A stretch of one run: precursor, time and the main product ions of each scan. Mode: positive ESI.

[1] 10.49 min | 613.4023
m/z|relative abundance
610.086|999
610.421|604
609.754|375
610.755|139
174.074|121
563.379|104
203.094|102
209.031|101
232.114|90
247.049|89
611.086|84
249.067|83
505.336|79
175.074|62
307.105|62
447.301|50
481.236|49
261.137|48
367.150|44
423.197|42
541.278|41
597.321|38
262.132|38
305.093|38
117.091|32
251.067|32
610.232|32
184.078|31

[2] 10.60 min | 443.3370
m/z|relative abundance
443.337|999
315.100|171
389.174|145
259.035|134
333.112|113
179.068|99
441.322|80
177.028|55
287.105|47

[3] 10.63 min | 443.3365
m/z|relative abundance
443.337|999
389.173|224
179.068|177
259.036|166
315.101|83
177.028|69
333.109|68
277.044|49

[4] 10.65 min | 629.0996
m/z|relative abundance
629.099|999
447.294|72
389.253|72
505.338|69
563.384|64
621.424|64
438.292|50
117.090|45
175.132|44
467.311|34
174.074|33
387.239|32
351.232|31
233.176|31
249.065|30
331.213|29
157.126|28
619.412|27
525.350|26
445.276|26
429.288|25
273.187|23
506.334|23
380.245|22
155.077|22
496.328|19
115.075|19
409.268|19

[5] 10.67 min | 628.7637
m/z|relative abundance
628.763|999
447.296|102
505.337|98
621.419|86
563.374|68
389.250|67
467.310|57
438.294|53
175.132|52
331.212|47
249.067|45
313.198|43
186.127|42
203.097|41
247.047|40
409.268|40
429.282|40
380.244|38
467.814|38
117.092|35
261.135|33
448.303|32
380.748|31
371.242|31
496.837|31
554.371|31
506.338|29
409.773|29

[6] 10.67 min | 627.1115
m/z|relative abundance
624.036|999
447.293|229
625.040|145
623.038|110
175.136|108
621.422|106
438.296|100
380.251|98
389.250|97
505.334|97
563.378|93
409.267|92
117.091|86
542.015|78
331.211|72
448.294|67
232.113|65
351.226|64
445.279|60
174.077|58
496.334|57
371.237|56
115.075|56
467.814|55
623.962|52
313.200|48
157.118|47
467.309|47

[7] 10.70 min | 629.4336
m/z|relative abundance
629.435|999
447.296|222
563.378|143
621.426|140
505.337|114
380.245|96
409.271|95
389.252|93
467.310|90
438.294|88
351.232|80
175.132|73
117.091|68
233.177|66
496.334|61
506.338|61
371.243|59
232.116|59
331.214|57
409.771|54
313.198|54
448.300|51
503.319|44
467.814|42
174.072|42
438.790|40
186.125|39
622.424|38

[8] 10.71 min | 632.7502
m/z|relative abundance
629.434|999
629.769|760
629.101|517
630.101|235
203.094|140
232.116|121
249.065|110
563.378|108
307.108|85
630.441|83
174.073|82
628.771|69
621.414|68
539.278|66
447.296|65
155.080|56
365.147|49
505.341|48
204.098|46
261.139|46
423.189|45
117.089|44
262.134|43
481.233|42
233.110|41
597.319|41
483.227|37
247.044|37

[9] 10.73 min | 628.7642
m/z|relative abundance
628.764|999
447.293|82
621.422|77
389.252|69
505.336|63
563.377|58
467.309|47
117.091|46
438.291|43
174.073|34
380.249|33
622.423|30
525.357|30
203.093|29
175.132|29
496.330|29
409.266|27
186.125|27
506.339|26
409.773|26
564.384|25
371.244|25
331.211|24
313.200|24
351.224|24
438.795|24
467.817|24
249.064|23

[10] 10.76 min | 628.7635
m/z|relative abundance
628.764|999
447.294|109
505.335|99
563.377|85
621.419|82
389.254|68
438.290|48
409.269|46
467.313|46
380.249|41
174.073|39
175.133|38
203.094|35
496.837|35
117.091|34
496.332|32
467.812|32
331.211|31
232.115|29
506.339|29
261.139|29
371.244|28
233.180|28
342.224|26
438.791|25
186.127|23
313.203|23
157.111|22

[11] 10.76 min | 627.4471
m/z|relative abundance
624.037|999
447.294|363
389.249|333
505.340|324
563.380|306
467.311|244
621.419|236
438.291|233
380.249|199
117.090|199
175.134|195
409.272|176
371.243|156
174.072|146
496.333|142
438.788|136
233.178|123
390.256|116
331.211|115
351.227|114
232.116|110
203.095|106
409.773|103
625.038|103
448.299|101
186.126|101
564.378|96
157.120|94

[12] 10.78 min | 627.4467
m/z|relative abundance
624.035|999
447.294|367
389.254|296
505.338|269
621.421|268
563.377|265
117.090|208
438.292|177
380.250|177
409.272|167
496.330|159
175.133|144
409.772|132
313.201|130
203.094|128
371.249|123
622.427|117
525.359|107
233.176|101
467.309|101
351.229|98
99.080|95
625.036|92
232.112|91
174.073|90
249.064|86
438.790|83
496.833|76

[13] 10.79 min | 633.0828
m/z|relative abundance
629.432|999
629.766|992
630.096|498
232.116|247
174.073|231
563.384|192
209.035|188
249.066|177
365.151|173
621.420|163
247.050|152
203.093|145
307.108|145
505.339|140
539.275|136
481.237|129
99.079|125
447.292|122
423.190|121
289.094|110
629.089|110
204.090|108
389.251|100
233.114|98
305.093|97
261.136|93
630.425|91
597.305|89

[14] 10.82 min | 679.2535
m/z|relative abundance
365.138|999
337.106|554
366.140|215
338.110|93

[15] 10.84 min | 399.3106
m/z|relative abundance
399.310|999
115.965|111
133.973|77
135.970|32
393.973|31
116.974|29

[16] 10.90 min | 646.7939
m/z|relative abundance
337.109|999
447.293|385
621.419|380
505.338|311
389.255|294
563.383|263
175.134|245
438.286|223
117.091|219
380.247|208
409.271|193
503.329|166
467.313|163
115.075|161
496.337|160
525.352|158
186.125|136
622.420|134
232.115|119
409.774|110
467.813|98
351.226|98
99.081|94
564.383|94
438.791|92
157.101|91
313.200|90
157.123|89

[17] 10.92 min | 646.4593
m/z|relative abundance
337.107|999
505.335|872
447.294|869
389.253|665
117.092|635
621.423|599
563.377|596
438.290|465
157.123|387
467.309|368
175.133|331
496.332|312
506.339|290
331.211|280
409.772|276
380.245|275
351.228|264
409.274|264
115.075|254
622.428|235
371.245|227
564.381|220
525.365|212
554.880|212
429.285|205
186.124|197
438.791|187
99.080|184

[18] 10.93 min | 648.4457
m/z|relative abundance
648.445|999
337.106|375
447.295|134
505.337|103
621.421|89
117.092|71
338.109|71
409.271|70
389.252|61
380.251|60
186.125|56
563.380|50
438.287|47
174.073|47
622.430|47
467.312|46
496.334|44
175.134|41
157.123|41
313.199|41
203.093|39
371.245|38
467.813|37
233.175|35
564.386|35
342.219|34
438.794|34
115.075|34

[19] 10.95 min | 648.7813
m/z|relative abundance
648.782|999
337.106|522
505.337|174
438.292|169
389.254|164
621.420|159
447.296|158
409.273|136
563.377|128
117.091|98
380.247|98
525.350|87
338.109|82
331.212|79
467.313|78
351.229|74
175.133|70
313.199|70
496.328|64
409.774|62
467.812|59
186.127|58
371.240|54
233.177|50
564.382|49
439.292|48
448.300|47
261.134|46

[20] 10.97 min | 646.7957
m/z|relative abundance
447.293|999
563.383|840
337.108|794
621.422|711
389.254|686
117.090|658
505.338|656
438.289|600
409.272|559
380.247|527
467.311|482
331.212|467
496.333|445
313.201|355
409.771|348
186.126|347
157.106|338
233.177|314
175.134|290
622.428|282
525.355|271
371.243|243
351.227|242
467.812|238
506.341|235
203.095|226
215.144|211
115.072|208

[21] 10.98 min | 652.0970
m/z|relative abundance
648.781|999
648.447|852
337.106|591
649.115|587
649.450|190
338.108|155
174.073|92
648.115|65
649.781|64
563.377|56
261.139|55
203.093|55
621.420|54
365.146|53
232.116|49
307.106|46
247.047|41
262.134|40
249.062|39
481.232|37
597.317|36
505.337|36
175.072|35
251.057|34

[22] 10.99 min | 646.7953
m/z|relative abundance
447.294|999
337.106|951
389.253|873
563.378|788
621.421|769
505.338|747
117.092|539
467.309|533
438.291|523
409.269|513
186.125|420
380.246|407
438.792|397
525.359|366
175.134|362
467.814|361
496.332|343
351.227|306
331.211|295
157.104|291
371.244|291
564.381|282
233.176|274
380.754|266
506.345|262
622.425|252
448.300|245
313.202|241

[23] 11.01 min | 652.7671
m/z|relative abundance
337.107|999
649.109|188
338.110|182
649.442|177
232.115|118
174.072|112
621.426|112
249.065|102
447.297|85
505.337|81
203.093|80
261.135|77
365.142|74
563.377|64
539.276|62
307.104|61
251.061|60
649.789|59
247.047|55
652.767|48
597.313|46
305.093|44
481.239|39
483.229|38
209.020|38
648.772|38
423.191|37
207.018|36

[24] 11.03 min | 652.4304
m/z|relative abundance
337.107|999
649.115|626
648.783|572
649.449|348
338.113|236
174.075|158
621.418|118
365.149|105
563.379|102
649.782|91
203.094|86
175.069|84
505.337|80
209.033|77
232.118|75
539.273|59
247.048|56
423.189|53
481.236|53
249.062|52
648.444|51
622.427|51
261.135|51
251.061|49
307.110|48
597.309|42
339.112|41
290.154|39

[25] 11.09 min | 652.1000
m/z|relative abundance
337.106|999
648.780|663
648.447|549
649.116|437
338.110|231
649.456|133
423.191|73
648.111|68
563.372|52
249.066|48
621.430|48
203.094|47
365.143|46
233.108|42
649.783|35
307.104|33
447.296|32
247.047|32
209.033|32
505.349|32
174.072|31
117.091|31

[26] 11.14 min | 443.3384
m/z|relative abundance
443.336|999
179.069|180
389.171|139
259.034|133
315.097|106
333.112|70
159.019|53
343.164|50
390.173|40
441.323|40

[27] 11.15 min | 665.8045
m/z|relative abundance
447.292|999
505.336|872
621.422|793
117.091|775
563.380|670
438.288|584
175.135|533
380.249|529
186.124|439
233.177|421
409.270|398
467.308|396
389.252|394
525.356|339
564.386|339
496.326|329
232.117|303
351.228|254
561.364|250
496.834|248
99.080|245
322.205|243
313.196|240
215.146|233
387.232|230
371.240|218
467.806|214
503.316|211

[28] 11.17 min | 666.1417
m/z|relative abundance
447.296|999
389.254|690
117.091|628
467.309|590
563.379|574
409.271|563
438.290|559
496.332|536
505.337|510
157.104|419
621.416|415
467.814|381
380.251|374
506.348|335
313.197|324
438.794|307
525.355|307
233.175|294
174.072|275
409.773|270
157.122|269
175.134|269
215.143|264
445.279|259
564.380|255
603.414|255
448.306|245
525.851|244

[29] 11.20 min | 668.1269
m/z|relative abundance
668.128|999
389.252|165
447.294|158
438.293|145
409.270|144
505.335|135
563.384|124
117.091|113
380.250|102
621.421|101
467.310|91
496.335|90
525.353|83
564.380|66
467.811|62
622.428|58
351.225|55
175.132|50
313.202|50
87.043|48
342.222|47
506.342|46
554.380|46
438.793|45
157.121|45
157.105|45
174.071|44
495.322|44

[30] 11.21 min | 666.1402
m/z|relative abundance
389.255|999
447.296|996
505.336|979
563.378|874
117.091|764
409.270|744
621.421|739
467.310|637
175.134|578
380.251|558
438.288|428
496.334|409
186.125|407
525.353|363
233.177|355
99.079|338
438.792|324
313.200|322
467.814|302
331.211|297
554.373|293
409.771|292
525.857|291
115.076|283
622.423|262
496.834|248
157.103|244
564.382|238

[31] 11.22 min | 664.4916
m/z|relative abundance
389.254|999
447.293|961
621.418|784
467.308|730
409.268|718
505.335|658
563.380|635
409.772|598
117.092|575
438.287|554
525.357|543
175.132|506
496.333|388
380.247|386
331.211|374
438.791|362
157.122|350
467.813|340
371.244|292
186.127|283
115.077|267
351.226|265
506.342|258
583.394|258
99.080|256
448.300|247
233.175|239
380.752|238

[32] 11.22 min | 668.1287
m/z|relative abundance
668.127|999
389.256|140
447.297|131
621.422|129
438.291|128
505.336|121
467.315|117
117.091|109
409.270|107
563.375|106
496.335|91
380.249|88
351.227|76
313.200|69
175.133|63
438.792|62
525.354|61
331.211|57
496.832|51
390.258|48
554.378|46
233.177|45
186.126|45
506.340|45
467.813|43
448.296|43
232.117|42
215.148|41

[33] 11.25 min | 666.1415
m/z|relative abundance
447.292|999
438.289|879
389.252|872
563.378|843
621.421|754
505.337|643
409.270|641
117.091|640
496.334|573
467.312|568
380.249|550
175.134|464
186.124|464
351.227|421
233.175|373
157.103|371
622.425|336
467.813|323
564.382|299
525.860|290
438.789|288
525.351|283
496.833|280
409.771|278
313.201|277
371.244|275
554.372|271
99.081|270

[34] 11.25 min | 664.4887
m/z|relative abundance
447.295|999
505.337|841
389.252|799
467.311|762
117.091|757
621.422|747
409.267|691
380.247|639
563.379|615
438.289|597
175.134|592
496.332|448
525.353|418
313.202|405
438.791|374
186.125|366
506.339|343
467.814|329
157.105|326
233.176|299
351.227|281
496.836|279
157.121|276
622.422|276
448.297|274
409.773|272
564.382|244
342.221|243

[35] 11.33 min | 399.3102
m/z|relative abundance
399.309|999
352.677|119
115.963|106
117.958|51
133.976|51
353.190|46
353.689|41
264.103|39
116.969|37
246.093|33
177.984|31

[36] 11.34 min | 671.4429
m/z|relative abundance
668.127|999
667.794|843
668.462|628
668.797|208
669.131|103
209.032|57
174.076|56
563.378|48
621.420|48
249.064|47
307.107|41
667.465|40
233.113|40
365.149|38
423.188|37
232.114|36
203.096|35
539.275|33
622.429|33
115.077|32
247.049|30

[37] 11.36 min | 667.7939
m/z|relative abundance
667.794|999
621.420|106
447.295|104
467.312|88
117.091|84
438.292|83
389.253|80
505.337|77
563.381|73
409.771|67
380.250|64
409.270|57
175.134|50
438.792|49
186.125|48
496.331|47
622.422|46
157.104|42
313.198|39
380.749|39
525.353|38
371.242|37
99.080|35
351.230|33
564.382|31
496.835|31
331.210|31
554.375|28

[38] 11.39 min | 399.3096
m/z|relative abundance
399.310|999
115.966|142
133.975|91
352.678|62
116.970|56
135.968|48
397.297|47
353.187|39
264.110|34
147.118|32

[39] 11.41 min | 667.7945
m/z|relative abundance
667.795|999
117.092|99
505.338|95
447.295|85
467.314|79
563.379|75
389.251|70
621.421|65
175.134|54
157.105|53
157.123|53
438.292|53
496.837|53
409.271|49
380.745|48
409.776|47
448.301|47
186.126|46
351.230|40
380.250|38
525.355|37
371.240|37
496.340|32
564.385|32
99.081|31
331.211|31
506.339|29
273.189|29

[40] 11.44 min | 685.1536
m/z|relative abundance
117.091|999
389.253|946
409.268|860
467.313|703
679.461|681
438.287|652
621.420|603
525.357|544
505.340|535
447.298|482
563.378|424
115.076|420
331.208|416
380.247|394
351.227|389
496.330|349
554.381|321
503.323|320
175.133|310
186.124|300
622.427|278
233.176|265
438.789|247
437.280|232
244.167|228
313.202|223
466.808|223
371.239|219

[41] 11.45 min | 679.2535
m/z|relative abundance
365.138|999
337.106|438
366.140|227
338.106|111
389.252|71
677.130|66
677.464|53
175.134|51
367.141|47
505.343|46
157.121|45
447.296|42
563.380|37
554.374|35
676.781|33
496.838|31

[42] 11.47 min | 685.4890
m/z|relative abundance
447.294|999
389.255|815
621.421|786
679.468|774
505.335|758
117.092|711
563.379|640
496.333|574
409.273|505
380.249|501
467.309|468
438.290|424
313.203|389
467.813|374
233.177|364
175.135|346
448.297|331
186.125|327
622.426|320
157.106|292
680.465|259
496.832|254
99.080|240
554.378|240
506.341|239
215.151|230
429.285|215
247.833|211

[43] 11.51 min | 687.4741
m/z|relative abundance
687.476|999
447.295|161
467.310|146
505.337|140
389.251|139
117.092|133
409.269|127
380.248|124
496.333|114
563.379|108
679.465|108
621.422|91
438.290|91
467.814|80
175.134|78
525.354|75
525.856|72
233.174|72
351.229|70
313.201|65
496.838|61
680.468|60
506.340|58
583.399|58
99.081|56
554.369|53
438.792|52
622.421|51

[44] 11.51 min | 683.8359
m/z|relative abundance
447.294|999
505.337|879
438.289|827
117.091|742
679.459|733
621.419|718
389.251|714
563.378|641
409.270|610
175.133|567
496.332|548
380.249|490
467.308|467
525.355|461
365.138|427
233.176|408
366.138|395
371.245|356
380.745|341
554.876|331
680.466|326
157.104|315
313.197|315
496.831|307
525.850|289
409.770|288
438.793|272
186.124|266

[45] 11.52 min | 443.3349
m/z|relative abundance
443.338|999
389.170|199
259.035|129
315.099|111
179.068|97
333.107|72
343.164|66
287.102|43
371.157|38
352.685|35
197.082|32

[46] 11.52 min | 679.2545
m/z|relative abundance
365.137|999
337.105|470
447.296|238
366.142|208
389.252|144
505.337|133
117.092|129
175.135|129
563.381|116
409.271|99
467.308|98
338.108|96
621.419|87
365.094|80
677.125|78
115.076|70
233.174|70
496.333|69
496.836|69
409.770|61
331.210|57
525.349|57
157.123|56
380.253|55
467.815|55
438.293|54
554.881|53
367.143|50

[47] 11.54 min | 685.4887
m/z|relative abundance
447.295|999
679.461|919
505.334|874
438.291|777
621.420|729
117.091|728
467.311|688
496.331|659
563.377|652
389.252|642
409.268|642
380.248|610
175.133|481
525.356|413
438.792|366
186.125|324
496.831|324
554.369|322
467.812|310
313.200|309
99.081|309
409.774|305
564.387|305
157.108|297
157.120|295
680.465|289
115.076|265
233.174|259

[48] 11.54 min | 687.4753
m/z|relative abundance
687.474|999
447.291|166
679.464|140
467.310|138
496.332|137
621.417|135
389.251|129
505.336|128
438.291|120
380.247|106
563.380|101
117.091|101
525.353|99
409.270|91
186.124|85
175.134|78
554.377|76
438.794|71
157.106|70
331.210|68
680.460|66
409.772|64
313.200|62
622.428|57
351.227|56
467.812|55
371.245|55
525.854|47

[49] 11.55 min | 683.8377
m/z|relative abundance
447.296|999
679.465|823
117.091|771
505.333|729
438.291|700
467.313|642
563.377|637
621.419|627
389.252|589
496.333|540
175.134|462
233.176|440
409.270|437
438.795|429
525.353|393
409.769|391
496.831|373
467.818|340
554.381|339
186.124|332
371.242|322
351.225|310
380.248|305
157.103|296
366.141|285
331.212|259
365.136|240
115.076|234

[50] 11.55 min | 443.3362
m/z|relative abundance
443.335|999
179.069|144
259.036|141
389.172|126
315.096|108
333.108|86
343.166|72
372.171|45
189.009|42
441.324|39
287.099|38
353.181|35

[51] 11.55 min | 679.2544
m/z|relative abundance
365.137|999
337.107|487
366.140|232
563.379|157
117.092|152
447.296|130
175.133|128
505.337|114
467.308|106
338.115|101
409.266|97
389.249|96
525.357|87
621.424|83
380.248|83
438.788|81
233.178|79
438.291|78
115.075|70
215.142|57
371.245|56
351.224|54
108.087|52
496.328|46
186.123|45
506.343|42
365.056|40
496.831|40

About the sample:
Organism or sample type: Homo sapiens
Instrument: maXis
Preparation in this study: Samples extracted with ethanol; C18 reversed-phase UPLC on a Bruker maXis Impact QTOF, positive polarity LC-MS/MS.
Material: oral cavity swab
Clinical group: healthy late preterm infant
Method: C18 RP-UPLC maXis Impact positive mode
Repository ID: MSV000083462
